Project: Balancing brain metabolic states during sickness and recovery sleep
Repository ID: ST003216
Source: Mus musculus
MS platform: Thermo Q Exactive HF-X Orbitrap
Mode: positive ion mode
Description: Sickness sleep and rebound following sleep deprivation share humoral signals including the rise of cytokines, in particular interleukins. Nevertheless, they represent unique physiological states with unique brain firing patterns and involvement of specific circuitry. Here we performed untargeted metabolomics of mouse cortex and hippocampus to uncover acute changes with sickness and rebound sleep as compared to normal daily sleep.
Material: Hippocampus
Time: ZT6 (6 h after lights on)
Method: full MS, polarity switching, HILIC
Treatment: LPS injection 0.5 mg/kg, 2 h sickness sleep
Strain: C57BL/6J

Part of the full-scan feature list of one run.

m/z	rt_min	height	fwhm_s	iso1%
446.2186	4.80	3.1e5	18	-
113.0345	4.82	4.6e6	12	4
194.0845	4.82	3.3e6	12	-
245.0766	4.82	1.7e6	11	11
456.2457	4.82	3.3e5	21	-
197.1131	4.83	5.5e6	8	6
218.1386	4.83	4.7e6	27	9
176.1134	4.85	3.7e6	12	-
205.0989	4.85	2.8e5	8	-
102.0661	4.87	2.4e6	6	-
130.0862	4.91	2.1e6	11	6
229.1545	4.91	5.2e5	28	-
541.1470	4.91	2.9e5	23	-
330.0593	4.93	4.5e6	33	-
135.1015	4.93	2.6e6	23	-
101.0709	4.93	9.1e5	20	-
102.0662	4.97	5.1e6	6	-
120.0808	4.97	3.4e6	9	14
175.1100	4.97	4.1e5	9	-
85.0760	4.98	1.1e6	5	-
103.0866	4.98	3.9e5	6	-
194.0845	5.00	2.0e6	5	-
83.0603	5.00	1.5e6	12	-
331.0626	5.00	4.5e5	32	-
122.0690	5.04	9.2e5	18	-
135.1015	5.06	2.6e6	6	-
240.1089	5.06	1.7e6	19	12
121.0609	5.06	6.0e5	11	-
159.0277	5.08	4.7e5	14	-
273.0839	5.08	4.4e5	12	-
175.0017	5.08	3.1e5	14	-
121.0616	5.10	5.9e5	16	-
121.0735	5.12	8.5e5	10	-
370.3674	5.12	3.0e5	27	-
176.1315	5.14	3.9e5	10	-
137.0580	5.14	3.4e5	10	-
137.0488	5.15	4.2e5	16	-
197.0780	5.15	3.7e5	16	-
139.0977	5.15	3.6e5	15	-
137.0336	5.15	3.4e5	20	-
166.0699	5.15	3.3e5	9	-
305.1889	5.15	2.5e5	19	-
312.1515	5.17	3.9e6	12	5
302.1243	5.17	2.9e6	14	15
128.1013	5.17	2.3e6	7	-
118.0651	5.17	7.6e5	19	-
175.1163	5.17	6.7e5	16	-
138.0428	5.17	6.2e5	19	-
144.0807	5.17	5.0e5	11	-
176.0933	5.17	4.9e5	10	-
107.0491	5.17	4.6e5	19	-
198.0872	5.17	3.3e5	40	-
311.1482	5.17	2.5e5	14	-
674.5045	5.17	2.4e5	9	-
135.1015	5.19	2.7e6	7	-
176.1088	5.19	6.0e5	10	-
131.0491	5.19	4.5e5	16	-
176.1073	5.19	3.7e5	15	-
103.0542	5.21	2.3e6	16	-
124.0856	5.21	5.7e5	15	-
152.1076	5.21	4.7e5	17	-
129.1162	5.21	3.1e5	17	-
111.0810	5.23	3.4e6	15	-
158.0899	5.23	4.7e5	15	-
128.1014	5.25	2.6e6	10	11
137.0591	5.25	4.4e5	19	-
414.2447	5.25	3.4e5	14	-
365.2066	5.25	2.8e5	120	-
166.1045	5.25	2.5e5	15	-
189.0869	5.27	2.9e6	7	-
140.0793	5.27	7.6e5	14	-
176.1092	5.27	7.5e5	15	-
149.0597	5.27	6.9e5	21	-
212.0889	5.27	4.4e5	15	-
110.0777	5.27	2.7e5	14	-
174.1068	5.27	2.5e5	14	-
220.1007	5.29	4.0e5	24	-
137.0493	5.29	2.8e5	12	-
84.0444	5.31	8.3e5	12	-
85.0759	5.31	4.8e5	5	-
387.2008	5.31	3.2e5	15	-
204.1230	5.32	4.5e6	7	-
212.0901	5.32	5.5e5	6	-
412.2024	5.32	2.7e5	12	-
125.0709	5.34	4.8e6	38	-
132.1019	5.34	1.8e6	18	-
301.1390	5.34	2.8e5	18	-
394.2032	5.34	2.6e5	18	-
144.1019	5.36	1.2e6	17	-
212.0891	5.36	5.4e5	35	-
714.4679	5.36	5.2e5	86	-
184.0604	5.36	4.7e5	25	-
545.4600	5.36	3.5e5	79	-
489.3974	5.36	3.2e5	118	-
194.0845	5.38	5.2e6	23	-
135.1015	5.38	2.7e6	18	-
148.0604	5.38	1.0e6	27	-
169.0843	5.38	3.3e5	12	-
125.0710	5.40	5.2e6	11	-
76.0757	5.40	3.1e5	23	-
98.0713	5.42	4.3e6	5	-
202.1801	5.42	3.9e6	5	-
140.0818	5.42	2.9e6	5	-
84.0556	5.42	2.6e6	5	-
114.0662	5.42	2.5e6	31	-
112.0869	5.42	2.5e6	5	-
136.0618	5.42	2.0e6	5	-
122.0713	5.42	1.8e6	5	-
154.1074	5.42	1.5e6	5	-
126.0662	5.42	1.5e6	6	-
166.0974	5.42	1.4e6	92	-
110.0713	5.42	1.4e6	5	-
101.0597	5.42	1.3e6	8	-
151.0973	5.42	1.2e6	5	-
152.0819	5.42	1.0e6	7	-
97.0761	5.42	9.4e5	5	-
206.1033	5.42	8.2e5	5	-
119.0703	5.42	8.1e5	5	-
113.0709	5.42	8.1e5	5	-
188.0928	5.42	8.0e5	9	-
176.0931	5.42	7.5e5	6	-
164.0926	5.42	7.3e5	5	-
138.0662	5.42	6.7e5	5	-
95.0604	5.42	6.5e5	5	-
167.0926	5.42	5.9e5	14	-
111.0554	5.42	5.7e5	5	-
73.0760	5.42	5.6e5	5	-
83.0491	5.42	5.5e5	5	-
218.1033	5.42	5.2e5	3	-
209.1033	5.42	4.3e5	5	-
150.0662	5.42	4.0e5	5	-
148.0870	5.42	4.0e5	8	-
216.1239	5.42	3.9e5	3	-
117.0658	5.42	3.8e5	10	-
162.0769	5.42	3.7e5	6	-
143.0815	5.42	3.6e5	5	-
71.0492	5.42	3.4e5	6	-
100.0505	5.42	3.4e5	8	-
101.0346	5.42	3.3e5	9	-
100.0393	5.42	3.2e5	9	-
127.0866	5.42	3.2e5	6	-
141.0658	5.42	2.7e5	19	-
184.1080	5.42	2.6e5	7	-
117.0910	5.42	2.5e5	206	-
132.1019	5.46	2.1e6	7	-
219.0863	5.46	1.8e6	26	11
322.1605	5.46	2.7e5	20	-
130.0499	5.48	5.1e6	37	5
237.0967	5.48	1.1e6	25	-
254.1232	5.48	4.3e5	26	-
171.0764	5.48	4.3e5	32	-
344.3518	5.48	2.8e5	26	-
572.4877	5.48	2.5e5	41	-
268.1038	5.51	3.7e6	5	-
98.0713	5.51	2.1e6	5	-
112.0869	5.51	9.6e5	5	-
140.0819	5.51	9.5e5	5	-
84.0556	5.51	8.3e5	5	-
122.0713	5.51	6.2e5	6	-
110.0713	5.51	5.7e5	5	-
152.0818	5.51	3.8e5	6	-
129.0658	5.51	3.6e5	30	-
212.0695	5.57	5.0e5	6	-
125.0709	5.61	4.7e6	12	-
172.0604	5.61	7.3e5	26	-
212.0714	5.61	4.4e5	12	-
292.1499	5.61	3.5e5	24	-
268.1037	5.65	2.1e6	7	-
140.0818	5.65	7.7e5	6	-
84.0556	5.65	7.5e5	6	-
123.0665	5.65	7.0e5	5	-
97.0760	5.65	5.5e5	6	-
136.0869	5.65	4.6e5	7	-
179.0927	5.65	3.9e5	6	-
165.0771	5.65	3.6e5	10	-
138.0662	5.65	3.4e5	14	-
193.1084	5.65	3.1e5	7	-
98.0712	5.66	2.7e6	5	-
202.1801	5.66	2.0e6	6	-
112.0868	5.66	1.2e6	5	-
110.0713	5.66	4.2e5	6	-
73.0760	5.66	4.2e5	9	-
126.0662	5.66	3.9e5	5	-
125.0821	5.66	3.3e5	7	-
163.0978	5.66	2.6e5	12	-
83.0603	5.68	1.5e6	48	-
112.0505	5.70	2.2e6	15	4
190.0903	5.70	6.5e5	31	-
129.1103	5.70	5.4e5	106	-
228.0977	5.70	4.6e5	15	-
280.1388	5.70	4.5e5	14	-
194.0482	5.70	3.9e5	23	-
239.1388	5.72	5.0e6	129	12
135.1015	5.72	2.9e6	37	-
98.0712	5.76	2.4e6	7	-
122.0811	5.76	2.0e6	56	6
112.0869	5.76	1.2e6	8	-
140.0818	5.76	6.0e5	6	-
126.0661	5.76	4.8e5	16	-
110.0712	5.76	4.1e5	8	-
97.0760	5.76	3.3e5	8	-
381.0704	5.76	2.7e5	25	-
86.0964	5.78	1.1e6	7	-
517.4287	5.78	5.1e5	120	-
212.0900	5.82	1.0e6	15	-
73.0760	5.82	3.6e5	7	-
125.0709	5.84	4.5e6	8	-
241.1544	5.84	2.4e6	89	-
204.0982	5.84	6.4e5	11	-
262.1646	5.85	3.0e6	18	14
162.0759	5.87	2.4e6	6	-
256.1653	5.89	2.8e5	46	-
183.1016	5.89	2.7e5	156	-
205.0816	5.89	2.7e5	25	-
85.0283	5.91	1.8e6	11	-
322.1062	5.91	1.2e6	19	-
204.1162	5.91	1.1e6	23	-
212.0888	5.91	8.4e5	25	-
204.1146	5.93	6.2e5	14	-
193.1335	5.93	5.3e5	152	-
180.1593	5.95	3.1e5	262	-
125.0709	5.97	4.2e6	8	-
127.1117	5.97	4.9e5	63	-
180.1455	5.97	2.9e5	11	-
298.0964	5.97	2.9e5	68	-
133.1052	5.99	4.6e6	15	3
157.0607	5.99	3.0e6	15	-
172.1161	5.99	7.5e5	179	-
343.1890	5.99	4.2e5	12	-
538.1615	5.99	3.3e5	45	-
204.1274	6.00	2.4e6	9	-
204.0991	6.00	2.1e6	17	10
204.1479	6.00	1.3e6	14	-
91.1068	6.00	3.3e5	14	-
210.0794	6.00	2.9e5	27	-
119.0832	6.00	2.5e5	12	-
138.1157	6.02	2.6e6	14	-
205.1206	6.02	9.9e5	15	-
215.1641	6.02	5.9e5	166	-
463.1454	6.02	3.8e5	100	-
370.2332	6.02	3.5e5	20	-
242.1577	6.02	3.2e5	76	-
212.1048	6.02	2.7e5	14	-
85.0284	6.04	3.5e6	12	4
83.0603	6.04	1.1e6	14	-
194.1175	6.04	9.6e5	121	-
132.1138	6.04	6.2e5	15	-
313.1754	6.04	4.7e5	122	-
391.2837	6.04	3.6e5	200	-
173.1284	6.04	3.2e5	15	-
141.0910	6.04	3.2e5	194	-
356.2871	6.04	2.5e5	67	-
145.0495	6.06	1.4e6	12	7
116.0705	6.06	1.2e6	15	-
144.1018	6.06	1.0e6	16	-
118.0838	6.06	5.3e5	14	-
163.0753	6.06	2.9e5	187	-
84.0444	6.08	1.4e6	15	-
204.1302	6.08	7.4e5	14	-
111.0552	6.08	3.6e5	34	-
204.1402	6.08	3.5e5	10	-
125.0709	6.10	4.1e6	14	-
204.1186	6.10	1.6e6	5	-
212.0893	6.10	9.3e5	19	-
118.0972	6.10	3.7e5	11	-
119.0854	6.10	2.9e5	27	-
332.1463	6.12	4.9e5	24	-
223.0341	6.12	4.4e5	28	-
319.1148	6.14	3.6e5	24	-
146.9803	6.16	5.9e5	86	-
159.0651	6.16	4.0e5	69	-
304.1152	6.16	3.7e5	9	-
201.0522	6.17	3.6e6	25	-
144.1383	6.17	4.4e5	23	-
186.1124	6.17	3.7e5	15	-
715.4712	6.19	2.6e5	84	-
195.1227	6.23	4.1e5	15	-
125.0709	6.25	3.9e6	31	-
276.1955	6.25	5.4e5	198	-
352.1233	6.25	3.9e5	26	-
212.1184	6.27	7.2e5	29	-
537.1681	6.29	2.0e6	9	14
138.0428	6.29	1.9e6	11	-
212.0890	6.29	1.1e6	25	-
270.0851	6.29	4.2e5	11	-
241.1198	6.29	3.0e5	11	-
103.0866	6.29	2.9e5	3	-
481.2321	6.29	2.7e5	19	-
210.1336	6.31	2.7e6	96	8
372.1509	6.31	2.3e6	14	18
156.0720	6.31	2.1e6	5	-
291.0695	6.31	1.3e6	12	13
400.1821	6.31	1.2e6	10	17
307.0434	6.31	8.3e5	11	-
138.0547	6.31	5.6e5	5	-
480.1753	6.31	4.1e5	10	-
91.1069	6.31	3.9e5	10	-
559.1500	6.31	3.8e5	9	-
67.2707	6.31	3.5e5	11	-
439.1930	6.31	2.6e5	12	-
67.2713	6.31	2.6e5	12	-
150.0583	6.32	2.0e6	5	-
407.1992	6.32	2.0e6	11	10
115.0753	6.32	5.6e5	246	-
339.1636	6.32	4.9e5	25	-
174.1488	6.32	3.2e5	20	-
213.1232	6.32	3.0e5	51	-
141.1233	6.32	2.7e5	12	-
119.0352	6.32	2.7e5	10	-
69.0699	6.32	2.6e5	14	-
175.0713	6.34	1.2e6	24	-
137.0427	6.34	8.2e5	8	-
194.0482	6.34	4.2e5	24	-
110.0349	6.34	3.1e5	14	-
137.0334	6.36	7.2e5	15	-
173.0920	6.36	6.0e5	23	-
139.1063	6.36	4.6e5	12	-
350.2063	6.36	4.0e5	12	-
377.2503	6.36	3.1e5	36	-
138.0548	6.38	2.4e6	5	-
133.0317	6.38	2.3e6	5	-
212.0993	6.38	1.4e6	21	-
98.0712	6.38	5.5e5	6	-
139.1228	6.38	4.2e5	10	-
199.0633	6.38	3.3e5	12	-
415.2108	6.40	4.6e5	14	-
135.1015	6.42	2.8e6	20	-
144.9821	6.44	1.3e6	86	-
392.1480	6.44	8.0e5	8	17
150.0608	6.44	4.3e5	9	-
424.1521	6.44	3.4e5	10	-
155.0104	6.46	4.0e5	29	-
218.1103	6.46	3.0e5	52	-
119.0161	6.46	2.4e5	12	-
83.0603	6.48	1.1e6	54	-
156.0753	6.48	8.1e5	15	-
150.0545	6.48	3.4e5	6	-
155.0751	6.49	1.7e6	12	8
102.0549	6.49	4.9e5	16	-
219.1742	6.49	3.9e5	261	-
151.0578	6.49	3.2e5	10	-
119.0855	6.49	2.9e5	45	-
356.1166	6.49	2.7e5	9	-
104.0528	6.51	1.5e6	8	-
156.0759	6.51	9.4e5	11	-
367.1597	6.51	4.8e5	14	-
155.0688	6.53	4.9e6	12	-
109.0633	6.53	4.7e6	14	-
135.0276	6.53	2.6e5	12	-
158.0679	6.55	4.7e6	12	-
190.1073	6.55	4.3e6	56	-
151.0617	6.55	2.1e6	12	8
107.0654	6.55	9.9e5	14	-
222.1252	6.55	7.5e5	17	-
157.0714	6.55	7.3e5	14	-
140.0443	6.55	6.6e5	12	-
91.0397	6.55	3.4e5	16	-
134.0351	6.55	3.2e5	11	-
168.0689	6.57	4.3e5	190	-
112.0869	6.59	4.7e6	5	-
98.0713	6.59	4.6e6	3	-
110.0713	6.59	2.2e6	9	-
151.0975	6.59	2.1e6	5	-
101.0710	6.59	1.9e6	5	-
123.0553	6.59	1.7e6	5	-
220.1189	6.59	1.2e6	8	-
176.0926	6.59	1.1e6	5	-
203.1036	6.59	1.1e6	6	-
195.0878	6.59	9.4e5	123	-
95.0604	6.59	8.4e5	5	-
125.0824	6.59	8.2e5	10	-
194.1026	6.59	7.9e5	9	-
113.0709	6.59	7.7e5	5	-
99.0553	6.59	7.5e5	5	-
247.1296	6.59	7.2e5	6	-
268.1039	6.59	7.1e5	5	-
156.0880	6.59	5.9e5	16	-
150.0662	6.59	5.7e5	5	-
209.1035	6.59	5.6e5	3	-
102.0662	6.59	5.4e5	5	-
138.0663	6.59	5.4e5	8	-
111.0553	6.59	5.1e5	5	-
100.0505	6.59	5.0e5	5	-
244.1306	6.59	4.9e5	6	-
127.0867	6.59	4.7e5	5	-
109.0760	6.59	4.5e5	6	-
228.1236	6.59	4.0e5	6	-
244.1181	6.59	4.0e5	16	-
246.1342	6.59	3.9e5	5	-
260.1263	6.59	3.4e5	7	-
257.1495	6.59	3.2e5	9	-
184.1080	6.59	3.0e5	6	-
143.0816	6.59	2.9e5	8	-
129.0658	6.59	2.8e5	6	-
224.1128	6.65	4.4e6	7	8
127.1230	6.65	2.9e5	12	-
188.0705	6.68	7.5e5	3	-
315.1580	6.70	8.0e5	35	14
261.1443	6.70	4.8e5	10	-
220.1820	6.70	3.5e5	28	-
